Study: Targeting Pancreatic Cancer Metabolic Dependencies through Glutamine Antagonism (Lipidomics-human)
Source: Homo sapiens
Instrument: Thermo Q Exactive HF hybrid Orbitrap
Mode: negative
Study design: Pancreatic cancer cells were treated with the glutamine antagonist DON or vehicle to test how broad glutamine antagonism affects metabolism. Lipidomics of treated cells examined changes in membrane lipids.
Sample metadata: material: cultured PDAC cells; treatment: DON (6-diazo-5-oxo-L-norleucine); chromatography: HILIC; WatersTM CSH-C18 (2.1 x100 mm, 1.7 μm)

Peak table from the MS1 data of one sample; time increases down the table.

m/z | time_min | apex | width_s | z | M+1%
375.153 | 10.84 | 6.8e4 | 9 | 1 | 11
100.932 | 10.84 | 5.1e4 | 15 | - | -
77.734 | 10.84 | 4.8e4 | 9 | - | -
158.042 | 10.84 | 3.2e4 | 20 | - | -
394.113 | 10.84 | 3.0e4 | 12 | - | -
418.080 | 10.84 | 2.9e4 | 12 | - | -
123.035 | 10.84 | 2.4e4 | 11 | - | -
107.035 | 10.84 | 2.2e4 | 20 | - | -
77.757 | 10.84 | 2.1e4 | 7 | - | -
435.165 | 10.84 | 2.0e4 | 12 | - | -
303.124 | 10.86 | 1.3e5 | 15 | 1 | 6
121.498 | 10.86 | 6.3e4 | 11 | - | -
121.454 | 10.86 | 6.3e4 | 12 | - | -
336.996 | 10.86 | 5.9e4 | 16 | 1 | 18
170.964 | 10.86 | 4.8e4 | 9 | - | -
226.047 | 10.86 | 4.7e4 | 12 | - | -
171.045 | 10.86 | 4.6e4 | 16 | - | -
77.027 | 10.86 | 3.9e4 | 13 | - | -
77.756 | 10.86 | 3.4e4 | 16 | - | -
485.899 | 10.86 | 3.3e4 | 25 | - | -
158.043 | 10.86 | 3.1e4 | 16 | - | -
77.767 | 10.86 | 3.1e4 | 13 | - | -
119.047 | 10.86 | 3.0e4 | 12 | - | -
241.071 | 10.86 | 2.9e4 | 9 | - | -
562.033 | 10.86 | 2.8e4 | 20 | - | -
140.031 | 10.86 | 2.8e4 | 13 | - | -
121.004 | 10.86 | 2.5e4 | 8 | - | -
77.723 | 10.86 | 2.3e4 | 10 | - | -
152.995 | 10.86 | 2.2e4 | 12 | - | -
118.029 | 10.86 | 2.1e4 | 13 | - | -
292.015 | 10.89 | 9.8e4 | 20 | 1 | 8
298.206 | 10.89 | 5.5e4 | 15 | - | -
77.733 | 10.89 | 5.3e4 | 8 | - | -
77.755 | 10.89 | 5.1e4 | 13 | - | -
121.476 | 10.89 | 3.9e4 | 12 | - | -
131.045 | 10.89 | 3.7e4 | 16 | - | -
74.035 | 10.89 | 3.4e4 | 16 | - | -
121.519 | 10.89 | 3.2e4 | 16 | - | -
192.987 | 10.89 | 3.1e4 | 16 | - | -
121.430 | 10.89 | 2.9e4 | 6 | - | -
123.085 | 10.89 | 2.4e4 | 15 | - | -
117.746 | 10.89 | 2.3e4 | 17 | - | -
170.833 | 10.89 | 2.0e4 | 18 | - | -
139.983 | 10.91 | 1.0e5 | 16 | - | -
231.098 | 10.91 | 4.4e4 | 19 | - | -
241.011 | 10.91 | 4.1e4 | 20 | - | -
77.721 | 10.91 | 2.7e4 | 15 | - | -
328.124 | 10.91 | 2.6e4 | 12 | - | -
74.012 | 10.91 | 2.3e4 | 16 | - | -
114.935 | 10.91 | 2.3e4 | 14 | - | -
114.937 | 10.91 | 2.3e4 | 22 | - | -
118.355 | 10.91 | 2.1e4 | 17 | - | -
271.101 | 10.94 | 6.1e4 | 13 | - | -
218.066 | 10.94 | 3.7e4 | 16 | - | -
130.061 | 10.96 | 9.8e4 | 11 | - | -
218.067 | 10.96 | 3.4e4 | 11 | - | -
85.998 | 10.96 | 2.7e4 | 30 | - | -
96.976 | 10.98 | 6.5e4 | 23 | - | -
88.054 | 10.98 | 4.5e4 | 11 | - | -
121.455 | 10.98 | 3.1e4 | 8 | - | -
94.991 | 10.98 | 2.6e4 | 34 | - | -
164.980 | 11.00 | 7.1e4 | 6 | - | -
112.984 | 11.00 | 6.8e4 | 41 | - | -
88.024 | 11.00 | 6.4e4 | 8 | - | -
257.077 | 11.00 | 3.5e4 | 12 | - | -
95.975 | 11.03 | 4.0e4 | 13 | - | -
121.474 | 11.03 | 3.5e4 | 15 | - | -
121.518 | 11.03 | 2.1e4 | 12 | - | -
106.040 | 11.05 | 8.3e4 | 7 | - | -
121.497 | 11.05 | 3.7e4 | 7 | - | -
132.867 | 11.07 | 3.7e4 | 13 | - | -
73.028 | 11.07 | 2.1e4 | 19 | - | -
131.045 | 11.07 | 2.1e4 | 6 | - | -
154.946 | 11.09 | 1.1e5 | 15 | - | -
72.008 | 11.09 | 3.4e4 | 11 | - | -
156.942 | 11.09 | 3.2e4 | 18 | - | -
77.767 | 11.09 | 2.2e4 | 6 | - | -
146.964 | 11.09 | 2.0e4 | 17 | - | -
118.026 | 11.11 | 3.3e4 | 16 | - | -
87.007 | 11.11 | 3.1e4 | 26 | - | -
134.864 | 11.11 | 2.3e4 | 6 | - | -
374.112 | 11.11 | 2.2e4 | 13 | - | -
143.034 | 11.13 | 1.2e5 | 12 | 1 | 5
96.976 | 11.13 | 7.7e4 | 10 | - | -
268.103 | 11.13 | 2.1e4 | 10 | - | -
283.029 | 11.16 | 1.1e5 | 38 | - | -
95.012 | 11.16 | 7.0e4 | 12 | - | -
121.498 | 11.16 | 4.2e4 | 8 | - | -
107.035 | 11.16 | 3.0e4 | 10 | - | -
125.023 | 11.16 | 2.1e4 | 13 | - | -
359.118 | 11.18 | 4.2e4 | 13 | - | -
77.733 | 11.18 | 4.0e4 | 5 | - | -
119.034 | 11.18 | 4.0e4 | 18 | - | -
547.167 | 11.18 | 3.4e4 | 12 | - | -
156.980 | 11.18 | 2.2e4 | 15 | - | -
278.980 | 11.20 | 7.0e4 | 20 | - | -
77.755 | 11.20 | 5.2e4 | 10 | - | -
121.497 | 11.20 | 5.2e4 | 8 | - | -
131.034 | 11.20 | 3.4e4 | 19 | - | -
90.986 | 11.20 | 3.3e4 | 45 | - | -
117.928 | 11.20 | 2.6e4 | 17 | - | -
77.767 | 11.20 | 2.6e4 | 12 | - | -
76.981 | 11.20 | 2.5e4 | 46 | - | -
282.032 | 11.20 | 2.4e4 | 24 | - | -
288.075 | 11.22 | 7.1e4 | 10 | - | -
208.984 | 11.22 | 3.2e4 | 10 | - | -
156.981 | 11.22 | 2.8e4 | 15 | - | -
170.045 | 11.22 | 2.6e4 | 10 | - | -
304.070 | 11.25 | 1.2e5 | 10 | - | -
106.040 | 11.25 | 1.2e5 | 7 | - | -
382.047 | 11.25 | 5.0e4 | 11 | - | -
99.044 | 11.25 | 4.4e4 | 10 | - | -
485.908 | 11.25 | 2.9e4 | 13 | - | -
420.116 | 11.25 | 2.8e4 | 11 | - | -
360.010 | 11.25 | 2.6e4 | 18 | - | -
221.974 | 11.25 | 2.6e4 | 9 | - | -
499.146 | 11.25 | 2.4e4 | 13 | - | -
75.008 | 11.25 | 2.3e4 | 16 | - | -
255.008 | 11.25 | 2.1e4 | 10 | - | -
310.968 | 11.25 | 2.1e4 | 17 | - | -
125.899 | 11.27 | 1.0e5 | 28 | - | -
297.972 | 11.27 | 6.7e4 | 13 | - | -
121.497 | 11.27 | 6.4e4 | 4 | - | -
231.061 | 11.27 | 5.5e4 | 22 | - | -
292.058 | 11.27 | 4.4e4 | 13 | - | -
568.153 | 11.27 | 4.3e4 | 11 | - | -
154.947 | 11.27 | 4.1e4 | 14 | - | -
206.010 | 11.27 | 2.5e4 | 11 | - | -
507.149 | 11.27 | 2.4e4 | 11 | - | -
125.005 | 11.30 | 1.1e5 | 10 | - | -
361.006 | 11.30 | 9.2e4 | 22 | 1 | 13
94.996 | 11.30 | 8.3e4 | 11 | - | -
116.933 | 11.30 | 4.1e4 | 7 | - | -
325.124 | 11.30 | 4.1e4 | 13 | - | -
114.936 | 11.30 | 3.8e4 | 14 | - | -
125.976 | 11.30 | 3.5e4 | 10 | - | -
81.952 | 11.30 | 3.2e4 | 7 | - | -
375.949 | 11.30 | 3.1e4 | 13 | - | -
457.166 | 11.30 | 2.9e4 | 13 | - | -
249.021 | 11.32 | 1.3e5 | 9 | - | -
125.005 | 11.32 | 1.1e5 | 14 | - | -
145.092 | 11.32 | 9.6e4 | 9 | - | -
121.499 | 11.32 | 8.4e4 | 6 | - | -
145.029 | 11.32 | 7.9e4 | 15 | - | -
94.962 | 11.32 | 6.6e4 | 13 | - | -
121.453 | 11.32 | 6.1e4 | 7 | - | -
77.767 | 11.32 | 4.5e4 | 7 | - | -
125.003 | 11.32 | 3.6e4 | 14 | - | -
126.904 | 11.32 | 3.1e4 | 26 | - | -
109.039 | 11.32 | 2.6e4 | 13 | - | -
485.894 | 11.32 | 2.4e4 | 10 | - | -
171.077 | 11.32 | 2.2e4 | 10 | - | -
111.007 | 11.32 | 2.1e4 | 30 | - | -
475.054 | 11.32 | 2.0e4 | 13 | - | -
77.733 | 11.34 | 6.4e4 | 4 | - | -
77.767 | 11.34 | 5.0e4 | 6 | - | -
321.086 | 11.34 | 4.5e4 | 4 | - | -
197.974 | 11.34 | 3.6e4 | 11 | - | -
123.679 | 11.34 | 3.2e4 | 13 | - | -
124.334 | 11.34 | 3.0e4 | 10 | - | -
106.979 | 11.34 | 2.7e4 | 14 | - | -
578.087 | 11.34 | 2.5e4 | 10 | - | -
486.020 | 11.34 | 2.1e4 | 10 | - | -
200.055 | 11.37 | 4.3e4 | 10 | - | -
469.036 | 11.37 | 3.5e4 | 14 | - | -
195.905 | 11.37 | 3.1e4 | 22 | - | -
135.970 | 11.37 | 2.5e4 | 14 | - | -
135.044 | 11.37 | 2.2e4 | 11 | - | -
168.948 | 11.37 | 2.1e4 | 14 | - | -
94.963 | 11.39 | 1.0e5 | 41 | - | -
261.072 | 11.39 | 6.2e4 | 11 | - | -
201.018 | 11.39 | 4.5e4 | 11 | - | -
90.986 | 11.39 | 3.0e4 | 11 | - | -
170.995 | 11.39 | 2.8e4 | 34 | - | -
160.006 | 11.39 | 2.5e4 | 8 | - | -
134.046 | 11.39 | 2.5e4 | 19 | - | -
212.834 | 11.39 | 2.3e4 | 15 | - | -
76.981 | 11.39 | 2.1e4 | 14 | - | -
77.756 | 11.41 | 1.0e5 | 8 | - | -
453.072 | 11.41 | 7.7e4 | 18 | - | -
167.043 | 11.41 | 6.1e4 | 14 | - | -
121.455 | 11.41 | 6.0e4 | 11 | - | -
304.060 | 11.41 | 5.8e4 | 14 | - | -
493.004 | 11.41 | 3.5e4 | 14 | - | -
92.024 | 11.41 | 2.6e4 | 12 | - | -
204.050 | 11.41 | 2.6e4 | 10 | - | -
466.122 | 11.41 | 2.4e4 | 18 | - | -
103.997 | 11.41 | 2.1e4 | 18 | - | -
243.061 | 11.44 | 9.3e4 | 15 | - | -
406.000 | 11.44 | 8.4e4 | 16 | - | -
344.022 | 11.44 | 8.0e4 | 18 | - | -
121.477 | 11.44 | 7.9e4 | 7 | - | -
306.981 | 11.44 | 6.2e4 | 20 | - | -
126.010 | 11.44 | 5.0e4 | 8 | - | -
240.944 | 11.44 | 4.7e4 | 12 | - | -
325.990 | 11.44 | 3.1e4 | 11 | - | -
157.122 | 11.44 | 3.1e4 | 32 | - | -
121.433 | 11.44 | 2.5e4 | 10 | - | -
214.832 | 11.44 | 2.2e4 | 8 | - | -
121.452 | 11.46 | 1.1e5 | 13 | - | -
77.721 | 11.46 | 6.9e4 | 13 | - | -
305.044 | 11.46 | 5.5e4 | 9 | - | -
228.098 | 11.46 | 4.6e4 | 20 | - | -
248.022 | 11.46 | 4.4e4 | 10 | - | -
94.992 | 11.46 | 4.0e4 | 74 | - | -
286.059 | 11.46 | 3.3e4 | 19 | - | -
306.270 | 11.46 | 3.1e4 | 19 | - | -
458.151 | 11.46 | 2.8e4 | 7 | - | -
100.932 | 11.46 | 2.4e4 | 8 | - | -
307.249 | 11.46 | 2.3e4 | 11 | - | -
254.077 | 11.48 | 1.0e5 | 17 | - | -
491.075 | 11.48 | 7.3e4 | 14 | - | -
293.042 | 11.48 | 7.1e4 | 12 | - | -
143.045 | 11.48 | 5.4e4 | 12 | - | -
109.040 | 11.48 | 3.6e4 | 18 | - | -
171.076 | 11.48 | 3.5e4 | 12 | - | -
113.023 | 11.48 | 3.3e4 | 11 | - | -
309.006 | 11.48 | 3.1e4 | 10 | - | -
164.071 | 11.48 | 2.8e4 | 27 | - | -
183.970 | 11.50 | 7.5e4 | 13 | - | -
613.158 | 11.50 | 6.6e4 | 14 | - | -
635.140 | 11.50 | 6.2e4 | 16 | - | -
273.091 | 11.50 | 5.9e4 | 20 | - | -
304.810 | 11.50 | 4.9e4 | 11 | - | -
307.350 | 11.50 | 4.6e4 | 24 | - | -
191.019 | 11.50 | 4.5e4 | 9 | - | -
177.033 | 11.50 | 4.2e4 | 19 | - | -
675.071 | 11.50 | 3.8e4 | 14 | - | -
77.751 | 11.50 | 3.2e4 | 20 | - | -
207.958 | 11.50 | 3.1e4 | 16 | - | -
609.013 | 11.50 | 2.1e4 | 8 | - | -
485.900 | 11.53 | 1.2e5 | 20 | - | -
103.058 | 11.53 | 1.1e5 | 16 | - | -
102.074 | 11.53 | 1.0e5 | 23 | - | -
96.976 | 11.53 | 9.2e4 | 35 | - | -
77.721 | 11.53 | 9.0e4 | 14 | - | -
368.992 | 11.53 | 6.3e4 | 21 | - | -
74.023 | 11.53 | 5.7e4 | 21 | - | -
114.055 | 11.53 | 5.6e4 | 20 | - | -
245.970 | 11.53 | 5.0e4 | 11 | - | -
78.966 | 11.53 | 4.1e4 | 28 | - | -
77.749 | 11.53 | 3.9e4 | 18 | - | -
77.720 | 11.53 | 3.8e4 | 20 | - | -
170.996 | 11.53 | 2.9e4 | 31 | - | -
513.057 | 11.53 | 2.6e4 | 9 | - | -
241.995 | 11.53 | 2.0e4 | 11 | - | -
77.766 | 11.55 | 1.0e5 | 10 | - | -
238.947 | 11.55 | 6.3e4 | 19 | - | -
107.065 | 11.55 | 6.0e4 | 13 | - | -
77.710 | 11.55 | 5.3e4 | 7 | - | -
77.744 | 11.55 | 5.2e4 | 12 | - | -
186.025 | 11.55 | 4.6e4 | 13 | - | -
77.752 | 11.55 | 4.6e4 | 14 | - | -
77.730 | 11.55 | 3.9e4 | 16 | - | -
93.477 | 11.55 | 3.7e4 | 9 | - | -
77.699 | 11.55 | 3.3e4 | 15 | - | -
146.431 | 11.55 | 3.0e4 | 10 | - | -
100.984 | 11.55 | 3.0e4 | 28 | - | -
184.001 | 11.55 | 2.5e4 | 19 | - | -
284.267 | 11.55 | 2.2e4 | 11 | - | -
304.910 | 11.55 | 2.2e4 | 12 | - | -
121.431 | 11.57 | 1.2e5 | 11 | - | -
121.520 | 11.57 | 1.1e5 | 12 | - | -
77.766 | 11.57 | 1.1e5 | 11 | - | -
134.048 | 11.57 | 9.9e4 | 13 | - | -
107.066 | 11.57 | 8.6e4 | 9 | - | -
77.755 | 11.57 | 7.5e4 | 11 | - | -
77.732 | 11.57 | 6.9e4 | 16 | - | -
121.494 | 11.57 | 6.2e4 | 16 | - | -
129.018 | 11.57 | 5.2e4 | 12 | - | -
77.709 | 11.57 | 3.7e4 | 9 | - | -
160.006 | 11.57 | 3.5e4 | 13 | - | -
225.969 | 11.57 | 3.0e4 | 19 | - | -
84.008 | 11.57 | 3.0e4 | 27 | - | -
77.761 | 11.57 | 2.8e4 | 21 | - | -
77.789 | 11.57 | 2.8e4 | 17 | - | -
215.956 | 11.57 | 2.8e4 | 23 | - | -
84.044 | 11.57 | 2.5e4 | 13 | - | -
354.060 | 11.57 | 2.5e4 | 32 | - | -
77.801 | 11.57 | 2.2e4 | 20 | - | -
77.722 | 11.60 | 1.2e5 | 15 | - | -
147.042 | 11.60 | 6.9e4 | 17 | - | -
88.024 | 11.60 | 6.1e4 | 24 | - | -
273.965 | 11.60 | 5.9e4 | 9 | - | -
112.050 | 11.60 | 4.6e4 | 20 | - | -
77.753 | 11.60 | 4.2e4 | 16 | - | -
70.029 | 11.60 | 4.0e4 | 16 | - | -
77.731 | 11.60 | 3.9e4 | 13 | - | -
77.738 | 11.60 | 3.4e4 | 27 | - | -
121.459 | 11.60 | 3.3e4 | 23 | - | -
121.508 | 11.60 | 3.3e4 | 21 | - | -
337.062 | 11.60 | 3.1e4 | 16 | - | -
877.059 | 11.60 | 2.9e4 | 9 | - | -
77.790 | 11.60 | 2.9e4 | 20 | - | -
609.073 | 11.60 | 2.7e4 | 8 | - | -
198.953 | 11.60 | 2.5e4 | 27 | - | -
131.034 | 11.60 | 2.3e4 | 26 | - | -
121.429 | 11.63 | 1.2e5 | 12 | - | -
147.041 | 11.63 | 1.0e5 | 15 | - | -
121.518 | 11.63 | 1.0e5 | 18 | - | -
175.084 | 11.63 | 9.7e4 | 19 | - | -
130.076 | 11.63 | 8.6e4 | 22 | - | -
114.935 | 11.63 | 7.5e4 | 17 | - | -
486.070 | 11.63 | 6.1e4 | 8 | - | -
88.054 | 11.63 | 5.4e4 | 22 | - | -
107.933 | 11.63 | 4.7e4 | 31 | - | -
353.027 | 11.63 | 4.6e4 | 16 | - | -
77.777 | 11.63 | 4.3e4 | 14 | - | -
121.486 | 11.63 | 4.0e4 | 12 | - | -
220.179 | 11.63 | 3.5e4 | 29 | - | -
114.040 | 11.63 | 3.5e4 | 20 | - | -
96.992 | 11.63 | 3.2e4 | 12 | - | -
329.111 | 11.63 | 3.2e4 | 15 | - | -
152.024 | 11.63 | 3.1e4 | 12 | - | -
77.699 | 11.63 | 3.1e4 | 24 | - | -
93.474 | 11.63 | 3.0e4 | 20 | - | -
121.564 | 11.63 | 3.0e4 | 21 | - | -
145.660 | 11.63 | 2.9e4 | 16 | - | -
131.045 | 11.63 | 2.5e4 | 21 | - | -
359.040 | 11.63 | 2.4e4 | 12 | - | -
216.009 | 11.63 | 2.4e4 | 23 | - | -
129.539 | 11.63 | 2.3e4 | 26 | - | -
125.223 | 11.63 | 2.3e4 | 13 | - | -
497.092 | 11.63 | 2.3e4 | 12 | - | -
105.227 | 11.63 | 2.2e4 | 20 | - | -
518.974 | 11.63 | 2.1e4 | 8 | - | -
215.904 | 11.63 | 2.1e4 | 28 | - | -
77.767 | 11.65 | 1.3e5 | 18 | - | -
145.627 | 11.65 | 6.9e4 | 17 | - | -
77.761 | 11.65 | 6.6e4 | 10 | - | -
121.409 | 11.65 | 5.9e4 | 18 | - | -
77.745 | 11.65 | 4.7e4 | 16 | - | -
121.508 | 11.65 | 4.5e4 | 24 | - | -
77.750 | 11.65 | 4.4e4 | 19 | - | -
77.711 | 11.65 | 4.2e4 | 17 | - | -
114.937 | 11.65 | 4.2e4 | 30 | - | -
77.778 | 11.65 | 3.9e4 | 13 | - | -
121.487 | 11.65 | 3.9e4 | 18 | - | -
179.045 | 11.65 | 3.4e4 | 21 | - | -
121.492 | 11.65 | 3.4e4 | 20 | - | -
77.739 | 11.65 | 3.3e4 | 16 | - | -
86.960 | 11.65 | 3.1e4 | 16 | - | -
135.540 | 11.65 | 2.8e4 | 23 | - | -
110.984 | 11.65 | 2.3e4 | 26 | - | -
119.942 | 11.65 | 2.3e4 | 47 | - | -
77.716 | 11.65 | 2.2e4 | 18 | - | -
121.477 | 11.68 | 1.4e5 | 11 | - | -
77.735 | 11.68 | 9.0e4 | 9 | - | -
343.075 | 11.68 | 8.8e4 | 11 | - | -
77.724 | 11.68 | 7.2e4 | 9 | - | -
321.087 | 11.68 | 6.5e4 | 24 | - | -
486.079 | 11.68 | 6.1e4 | 16 | - | -
146.464 | 11.68 | 5.5e4 | 17 | - | -
229.998 | 11.68 | 5.2e4 | 7 | - | -
485.727 | 11.68 | 5.0e4 | 7 | - | -
121.410 | 11.68 | 4.8e4 | 11 | - | -
98.023 | 11.68 | 4.7e4 | 24 | - | -
371.069 | 11.68 | 4.7e4 | 8 | - | -
174.542 | 11.68 | 4.5e4 | 11 | - | -
77.763 | 11.68 | 3.7e4 | 19 | - | -
173.539 | 11.68 | 3.5e4 | 9 | - | -
121.512 | 11.68 | 3.4e4 | 15 | - | -
121.449 | 11.68 | 3.4e4 | 21 | - | -
115.022 | 11.68 | 3.3e4 | 20 | - | -
121.462 | 11.68 | 3.3e4 | 23 | - | -
121.388 | 11.68 | 3.2e4 | 19 | - | -
77.779 | 11.68 | 3.1e4 | 14 | - | -
93.475 | 11.68 | 2.8e4 | 16 | - | -
96.984 | 11.68 | 2.7e4 | 21 | - | -
104.637 | 11.68 | 2.1e4 | 23 | - | -
73.028 | 11.68 | 2.0e4 | 43 | - | -
77.733 | 11.70 | 1.1e5 | 10 | - | -
77.756 | 11.70 | 1.0e5 | 11 | - | -
130.077 | 11.70 | 9.7e4 | 13 | - | -
196.022 | 11.70 | 7.2e4 | 16 | - | -
77.711 | 11.70 | 5.3e4 | 20 | - | -
245.062 | 11.70 | 3.6e4 | 18 | - | -
77.745 | 11.70 | 3.0e4 | 11 | - | -
93.017 | 11.70 | 2.4e4 | 38 | - | -
77.757 | 11.73 | 1.3e5 | 7 | - | -
121.478 | 11.73 | 1.2e5 | 8 | - | -
77.734 | 11.73 | 1.1e5 | 6 | - | -
77.723 | 11.73 | 8.0e4 | 14 | - | -
77.767 | 11.73 | 7.2e4 | 11 | - | -
121.521 | 11.73 | 7.0e4 | 15 | - | -
121.435 | 11.73 | 6.9e4 | 10 | - | -
77.735 | 11.73 | 6.4e4 | 15 | - | -
71.013 | 11.73 | 6.0e4 | 16 | - | -
96.985 | 11.73 | 5.4e4 | 13 | - | -
77.769 | 11.73 | 5.3e4 | 15 | - | -
77.747 | 11.73 | 3.1e4 | 21 | - | -
351.093 | 11.73 | 2.6e4 | 16 | - | -
307.985 | 11.73 | 2.5e4 | 8 | - | -
122.984 | 11.75 | 7.0e4 | 18 | - | -
77.768 | 11.75 | 5.7e4 | 12 | - | -
168.042 | 11.75 | 5.4e4 | 16 | - | -
78.970 | 11.75 | 5.1e4 | 17 | - | -
93.033 | 11.75 | 4.0e4 | 32 | - | -
489.141 | 11.75 | 3.3e4 | 22 | - | -
90.986 | 11.75 | 3.1e4 | 12 | - | -
